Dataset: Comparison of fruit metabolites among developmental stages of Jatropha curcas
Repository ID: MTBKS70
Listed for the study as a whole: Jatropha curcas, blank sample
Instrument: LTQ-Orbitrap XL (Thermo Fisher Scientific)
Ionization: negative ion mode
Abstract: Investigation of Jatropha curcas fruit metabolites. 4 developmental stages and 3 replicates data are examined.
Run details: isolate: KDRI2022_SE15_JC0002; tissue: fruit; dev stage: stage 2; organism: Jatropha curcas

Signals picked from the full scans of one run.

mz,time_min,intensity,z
477.211,32.88,2.4e5,1
623.269,33.06,5.0e5,1
615.152,33.09,2.2e5,-
794.307,33.14,1.7e5,1
665.167,33.14,1.1e5,-
329.232,33.20,4.2e5,1
743.326,33.20,1.3e5,-
219.965,33.26,4.5e5,-
499.253,33.29,1.3e5,-
1259.269,33.32,2.5e5,-
543.279,33.32,1.2e5,-
615.653,33.32,1.1e5,-
440.927,33.35,8.0e5,1
438.930,33.35,5.8e5,-
222.956,33.35,5.4e5,-
266.964,33.35,2.2e5,-
571.217,33.35,1.3e5,1
1260.273,33.41,1.4e5,1
1245.289,33.44,1.3e5,1
429.248,33.44,1.0e5,-
465.224,33.47,1.2e5,1
580.323,33.50,2.7e5,1
581.274,33.53,2.0e5,1
877.329,33.53,1.4e5,-
309.206,33.62,2.5e5,1
569.073,33.65,2.8e5,-
119.035,33.67,3.7e5,-
445.198,33.70,5.4e5,1
325.201,33.73,2.8e5,1
447.250,33.76,2.4e5,-
499.253,33.79,1.3e5,-
1051.283,33.88,1.6e5,-
309.206,33.91,2.6e5,1
461.216,33.91,1.2e5,-
329.232,33.94,2.0e5,-
377.209,33.94,1.2e5,-
365.160,33.97,3.7e5,1
690.341,33.97,1.7e5,1
561.201,33.97,1.5e5,-
101.024,34.00,5.9e5,-
